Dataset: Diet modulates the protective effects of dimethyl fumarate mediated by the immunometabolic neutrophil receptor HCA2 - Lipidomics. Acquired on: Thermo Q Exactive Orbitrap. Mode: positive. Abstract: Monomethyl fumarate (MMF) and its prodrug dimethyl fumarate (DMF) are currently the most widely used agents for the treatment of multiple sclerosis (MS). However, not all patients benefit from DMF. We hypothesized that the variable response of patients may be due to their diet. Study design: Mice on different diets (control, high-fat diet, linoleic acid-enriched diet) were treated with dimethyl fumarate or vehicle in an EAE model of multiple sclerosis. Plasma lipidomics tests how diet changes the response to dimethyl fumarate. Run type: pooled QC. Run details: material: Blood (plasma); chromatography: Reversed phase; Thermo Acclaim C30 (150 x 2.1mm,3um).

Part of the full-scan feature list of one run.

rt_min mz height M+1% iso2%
19.79 1797.490 1.4e6 148 -
19.79 1012.807 1.4e6 81 -
19.79 545.455 1.3e6 - -
19.79 1011.811 1.1e6 - -
19.84 1728.424 1.0e7 98 -
19.84 891.682 4.0e6 62 -
19.84 1697.454 2.4e6 117 -
19.84 621.487 1.9e6 40 -
19.84 871.687 1.1e6 - -
19.84 892.794 1.1e6 - -
19.84 913.779 9.7e5 - -
19.88 1723.470 4.3e6 149 -
19.88 571.471 2.9e6 50 -
19.93 780.707 1.2e7 49 -
19.93 917.697 1.1e7 61 24
19.93 938.792 1.0e7 - -
19.93 882.754 9.4e6 52 -
19.93 1749.487 8.9e6 132 77
19.93 754.690 8.6e6 58 16
19.93 937.795 8.3e6 - -
19.93 897.866 6.5e6 - -
19.93 897.699 6.3e6 - -
19.93 1105.685 3.1e6 50 -
19.93 785.661 2.6e6 66 -
19.93 914.777 2.5e6 64 -
19.93 888.766 2.3e6 41 -
19.93 940.794 2.0e6 - -
19.93 759.646 1.8e6 44 -
19.93 1027.774 1.7e6 63 -
19.93 1173.674 1.6e6 - -
19.93 1665.397 1.5e6 - -
19.93 1638.381 1.3e6 127 -
19.93 537.488 1.2e6 - -
19.93 984.798 1.0e6 80 -
19.93 861.737 9.6e5 - -
19.93 617.512 8.9e5 - -
19.93 986.701 8.1e5 - -
19.93 960.684 6.8e5 - -
19.93 1766.442 5.7e5 - -
19.93 810.598 5.2e5 - -
19.97 1825.519 1.0e7 114 85
19.97 806.722 7.8e6 56 19
19.97 1574.426 7.0e6 87 69
19.97 909.773 6.3e6 - -
19.97 1001.752 4.6e6 - -
19.97 649.518 4.1e6 - -
19.97 870.666 2.5e6 69 -
19.97 1578.423 2.2e6 - -
19.97 912.775 1.8e6 - -
19.97 1440.438 1.5e6 - -
19.97 1690.409 9.9e5 85 -
19.97 509.455 8.9e5 - -
19.97 1901.549 8.7e5 132 -
19.97 888.714 7.8e5 - -
19.97 698.665 7.6e5 - -
19.97 1016.828 7.5e5 - -
19.97 787.604 5.8e5 - -
19.97 1123.914 4.8e5 - -
20.02 1799.505 1.1e7 110 -
20.02 832.738 1.0e7 64 -
20.02 647.502 9.5e6 - -
20.02 1854.468 5.8e6 158 -
20.02 1880.490 5.7e6 116 94
20.02 967.714 5.2e6 72 109
20.02 1849.522 5.1e6 121 101
20.02 988.808 4.2e6 45 -
20.02 1773.489 3.8e6 107 -
20.02 1875.537 3.5e6 149 84
20.02 1019.729 3.2e6 - -
20.02 987.812 2.8e6 - -
20.02 1079.673 1.1e6 - -
20.02 535.472 9.4e5 - -
20.02 1021.739 7.7e5 - -
20.02 813.685 6.4e5 - -
20.02 919.814 6.1e5 - -
20.06 811.676 1.7e6 37 -
20.06 837.694 1.6e6 69 -
20.06 1906.502 1.2e6 118 73
20.06 944.703 1.0e6 - -
20.06 1156.705 8.7e5 - -
20.11 863.710 9.5e6 54 -
20.11 1003.771 8.6e6 - -
20.11 889.725 5.7e6 65 -
20.11 561.487 2.9e6 38 -
20.11 1743.447 2.2e6 - -
20.11 1716.425 1.3e6 101 -
20.11 1792.459 1.3e6 123 -
20.11 587.503 1.2e6 - -
20.11 913.724 1.1e6 - -
20.15 1075.915 3.7e6 68 24
20.15 1049.897 2.6e6 74 -
20.15 939.740 1.5e6 - -
20.15 1023.885 1.2e6 - -
20.20 1801.520 1.2e7 115 -
20.20 934.784 1.2e7 56 -
20.20 922.690 1.1e7 57 -
20.20 908.768 1.0e7 - -
20.20 1833.491 1.0e7 - -
20.20 1647.445 8.9e6 110 -
20.20 922.708 8.8e6 - -
20.20 1828.541 7.5e6 - -
20.20 943.712 4.8e6 - -
20.20 1646.448 4.2e6 - -
20.20 897.700 3.9e6 - -
20.20 995.730 3.8e6 46 -
20.20 964.809 3.6e6 57 -
20.20 652.537 2.1e6 - -
20.20 1878.550 2.0e6 55 -
20.20 893.686 1.3e6 - -
20.24 1653.400 1.0e7 - -
20.24 896.679 8.2e6 - -
20.24 960.799 5.5e6 51 -
20.24 803.710 4.1e6 - -
20.29 1024.831 1.2e7 84 -
20.29 829.729 9.8e6 61 -
20.29 467.409 8.7e6 - -
20.34 1722.466 6.5e6 117 71
20.38 939.812 9.2e6 78 28
20.38 919.713 5.3e6 55 -
20.38 900.885 3.4e6 - -
20.38 837.732 3.2e6 - -
20.38 915.746 1.5e6 - -
20.42 1829.553 9.5e6 107 -
20.42 971.730 4.7e6 57 -
20.42 915.798 3.2e6 40 -
20.47 649.519 9.3e6 53 -
20.47 1834.503 8.0e6 102 -
20.47 1796.486 7.2e6 93 -
20.47 893.702 5.1e6 59 -
20.47 945.714 4.1e6 59 -
20.47 1854.555 2.8e6 140 -
20.47 1689.494 1.9e6 164 -
20.52 782.723 1.1e7 53 16
20.52 1720.460 4.7e6 125 -
20.52 1860.516 3.4e6 127 -
20.56 979.770 8.5e6 70 -
20.56 839.710 6.9e6 - -
20.56 563.503 6.6e6 - -
20.56 561.487 5.3e6 - -
20.56 1005.788 4.0e6 - -
20.56 537.488 2.4e6 - -
20.56 1696.450 2.1e6 - -
20.61 1831.564 1.1e7 142 92
20.61 928.814 1.1e7 - -
20.61 891.742 8.8e6 - -
20.61 1077.930 8.8e6 69 27
20.61 651.534 6.2e6 49 -
20.61 1863.539 5.0e6 - -
20.61 997.743 4.3e6 - -
20.61 909.780 4.3e6 - -
20.61 1767.535 4.2e6 102 79
20.61 653.550 2.4e6 - -
20.61 917.755 2.2e6 - -
20.61 590.522 1.4e6 - -
20.66 1741.517 1.2e7 93 82
20.66 1026.848 8.2e6 73 -
20.66 1051.914 6.3e6 69 -
20.66 962.816 4.3e6 - -
20.66 921.715 2.9e6 - -
20.70 1787.503 1.0e7 - -
20.70 831.744 9.8e6 50 -
20.70 869.701 3.1e6 - -
20.75 801.692 7.2e6 - -
20.75 521.457 4.9e6 - -
20.75 495.441 4.7e6 - -
20.79 1808.575 1.3e7 100 -
20.79 1761.579 1.1e7 - -
20.79 916.810 9.9e6 45 -
20.79 1834.587 4.8e6 - -
20.79 895.718 4.6e6 51 -
20.79 905.819 2.7e6 - -
20.79 339.289 1.2e6 - -
20.83 630.553 4.5e6 - -
20.83 947.727 4.4e6 - -
20.83 943.831 2.9e6 - -
20.87 1003.850 8.1e6 - -
20.87 1719.531 5.7e6 142 -
20.87 1695.527 1.9e6 - -
20.92 563.503 1.2e7 - -
20.92 938.818 1.2e7 65 -
20.92 1814.534 1.1e7 131 90
20.92 1745.552 6.2e6 129 -
20.92 1840.551 6.2e6 - -
20.92 1835.596 5.7e6 - -
20.92 1837.610 4.3e6 - -
20.92 964.834 4.2e6 - -
20.92 992.889 3.7e6 - -
20.92 1028.860 3.4e6 - -
20.92 1773.579 3.4e6 - -
20.92 1030.874 1.7e6 - -
20.96 589.519 1.3e7 40 -
20.96 591.535 4.8e6 - -
20.96 869.750 4.5e6 - -
20.96 935.803 3.8e6 - -
20.96 967.846 2.2e6 - -
21.01 940.831 1.0e7 64 -
21.01 1604.356 1.0e7 116 -
21.01 754.729 9.3e6 - -
21.01 702.619 8.5e6 - -
21.01 1004.861 7.7e6 77 -
21.01 537.524 4.4e6 - -
21.01 381.351 4.1e6 - -
21.01 911.802 3.7e6 - -
21.01 1065.933 3.3e6 - -
21.05 1812.610 4.6e6 115 -
21.09 1792.554 1.3e7 140 94
21.09 860.778 1.3e7 39 -
21.09 1717.521 1.2e7 49 -
21.09 903.914 6.4e6 - -
21.09 1552.325 4.4e6 84 -
21.14 829.726 1.1e7 - -
21.14 885.791 9.3e6 - -
21.14 944.847 4.5e6 - -
21.14 949.746 4.1e6 - -
21.14 897.732 3.8e6 - -
21.14 923.744 1.7e6 - -
21.14 367.336 1.6e6 - -
21.14 847.758 1.5e6 - -
21.18 669.558 1.3e7 - -
21.18 728.634 9.9e6 65 -
21.18 1549.383 9.7e6 119 -
21.18 1523.371 8.7e6 - -
21.18 1581.358 7.2e6 - -
21.18 1079.946 5.0e6 86 31
21.23 981.868 1.2e7 - -
21.23 369.327 1.1e7 - -
21.23 617.550 3.1e6 - -
21.23 2011.774 2.6e6 - -
21.27 838.787 1.2e7 55 17
21.27 287.273 1.1e7 25 -
21.27 1346.179 9.0e6 - -
21.27 259.242 7.4e6 22 -
21.27 257.226 6.6e6 - -
21.27 591.536 6.1e6 - -
21.27 895.772 5.5e6 - -
21.27 896.776 5.1e6 39 -
21.27 565.518 3.4e6 - -
21.27 711.547 2.2e6 - -
21.32 2040.734 1.1e7 155 107
21.32 808.774 7.8e6 - -
21.32 872.769 5.0e6 - -
21.32 509.493 3.9e6 - -
21.32 899.790 3.5e6 - -
21.32 921.791 3.2e6 - -
21.32 1007.885 2.7e6 - -
21.32 923.797 2.0e6 - -
21.32 846.754 1.1e6 - -
21.32 593.550 1.1e6 - -
21.32 619.564 9.3e5 - -
21.36 942.849 1.2e7 66 -
21.36 1351.205 1.1e7 111 94
21.36 537.524 9.0e6 - -
21.36 1393.238 8.0e6 - -
21.36 834.792 6.7e6 - -
21.36 860.807 6.1e6 75 -
21.36 968.865 2.4e6 76 -
21.36 663.454 1.4e6 - -
21.41 886.823 1.0e7 - -
21.41 1551.397 8.5e6 - -
21.41 961.819 5.8e6 69 -
21.41 678.619 4.7e6 - -
21.41 879.736 2.7e6 - -
21.41 599.504 1.5e6 - -
21.45 982.879 1.3e7 67 -
21.45 676.611 8.0e6 - -
21.45 305.247 5.7e6 - -
21.45 912.837 1.6e6 - -
21.50 1943.725 1.1e7 58 36
21.50 313.288 6.2e6 - -
21.50 2587.360 6.1e6 - -
21.50 2612.373 5.5e6 - -
21.50 2561.343 4.3e6 - -
21.50 2592.311 1.5e6 103 -
21.55 1859.721 7.8e6 134 -
21.55 273.257 6.6e6 - -
21.55 259.242 6.3e6 - -
21.55 1211.145 5.9e6 - -
21.55 614.587 4.9e6 - -
21.55 299.273 2.7e6 - -
21.55 2618.336 2.4e6 - -
21.55 271.242 1.1e6 - -
21.59 892.832 1.2e7 77 -
21.59 719.651 1.1e7 31 -
21.59 1043.953 9.1e6 83 33
21.59 866.817 7.4e6 58 -
21.59 563.540 6.7e6 42 -
21.59 724.606 3.0e6 - -
21.59 2620.342 1.9e6 - -
21.64 589.555 1.0e7 43 -
21.64 591.571 1.0e7 - -
21.64 944.863 1.0e7 62 -
21.64 537.524 9.0e6 44 -
21.64 1994.750 6.9e6 150 -
21.64 1977.802 6.6e6 146 102
21.64 1372.190 5.6e6 109 78
21.64 1951.786 5.3e6 126 101
21.64 1031.951 4.3e6 - -
21.64 841.762 3.9e6 - -
21.64 2016.824 3.8e6 85 -
21.64 1925.772 3.7e6 114 -
21.64 856.813 1.6e6 - -
21.64 523.472 1.5e6 - -
21.64 830.799 1.1e6 - -
21.68 1277.189 1.2e7 96 68
21.68 685.589 1.2e7 50 -
21.68 914.854 1.1e7 67 -
21.68 1334.174 1.1e7 105 -
21.68 970.880 7.1e6 85 -
21.68 867.778 7.1e6 58 -
21.68 654.619 5.9e6 43 -
21.68 633.582 5.6e6 - -
21.68 815.746 5.5e6 65 -
21.68 893.794 4.1e6 68 -
21.68 2005.824 3.0e6 - -
21.68 744.665 2.8e6 - -
21.68 1928.783 2.2e6 - -
21.68 898.831 1.2e6 - -
21.68 1082.969 9.3e5 - -
21.73 874.786 6.4e6 - -
21.73 607.566 5.2e6 - -
21.73 940.870 3.7e6 68 -
21.73 1985.768 3.5e6 - -
21.73 1946.748 3.0e6 - -
21.73 848.770 3.0e6 - -
21.73 659.598 2.9e6 - -
21.73 919.809 2.7e6 67 -
21.73 1010.910 2.7e6 71 -
21.73 1008.895 2.1e6 83 -
21.73 661.614 1.9e6 - -
21.73 939.861 1.8e6 - -
21.73 966.885 1.7e6 60 -
21.73 879.742 1.4e6 - -
21.73 372.371 1.1e6 - -
21.77 989.851 5.3e6 - -
21.82 1352.293 8.6e6 103 42
21.82 920.864 7.9e6 66 -
21.82 946.879 7.3e6 66 -
21.82 1312.266 6.6e6 49 -
21.82 1286.246 3.8e6 - -
21.82 832.812 2.4e6 - -
21.82 926.818 1.4e6 - -
21.82 780.780 1.2e6 - -
21.87 1346.249 1.1e7 62 -
21.87 972.895 5.9e6 84 -
21.87 651.608 5.8e6 41 -
21.87 287.273 5.6e6 27 -
21.87 942.885 5.0e6 - -
21.87 894.848 4.0e6 60 -
21.87 1968.820 2.6e6 - -
21.87 261.257 1.1e6 - -
21.92 1299.255 1.0e7 - -
21.92 617.586 7.1e6 48 -
21.92 369.375 6.8e6 30 -
21.92 737.695 5.3e6 57 -
21.92 2595.416 5.2e6 84 72
21.92 869.793 4.0e6 59 -
21.92 998.911 2.4e6 53 -
21.92 1942.805 1.6e6 - -
21.92 285.257 1.4e6 - -
21.92 386.377 1.3e6 - -
21.92 369.389 1.3e6 - -
21.92 383.332 6.9e5 - -
21.96 1306.222 1.1e7 - -
21.96 1955.809 1.1e7 148 -
21.96 838.822 9.0e6 55 18
21.96 895.809 4.2e6 71 -
21.96 843.777 3.1e6 48 -
21.96 1342.299 2.4e6 - -
21.96 921.824 2.1e6 74 -
21.96 1965.881 1.7e6 - -
21.96 1916.788 1.5e6 - -
21.96 1157.042 1.2e6 57 -
21.96 1131.024 9.7e5 - -
21.96 1105.008 9.0e5 - -
22.01 383.367 1.3e7 32 -
22.01 647.574 6.6e6 44 -
22.01 1929.796 6.1e6 158 -
22.01 965.851 4.4e6 47 -
22.01 1963.781 3.9e6 - -
22.01 1976.784 3.5e6 53 -
22.01 2548.346 3.2e6 - -
22.01 1338.205 3.0e6 89 47
22.01 683.652 2.7e6 - -
22.01 687.604 2.0e6 65 -
22.01 940.837 1.9e6 - -
22.01 846.827 1.6e6 - -
22.01 878.855 1.6e6 - -
22.01 968.846 1.0e6 - -
22.05 1905.805 5.6e6 150 -
22.05 1312.191 5.5e6 108 57
22.05 1936.769 5.1e6 152 -
22.05 1012.928 4.7e6 61 -
22.05 1286.177 4.7e6 94 53
22.05 991.867 3.6e6 49 -
22.05 1926.766 3.4e6 - -
22.05 1348.264 3.2e6 - -
22.05 1939.773 2.6e6 51 -
22.05 1290.209 2.1e6 - -
22.05 913.820 1.9e6 61 -
22.05 1314.278 1.9e6 113 -
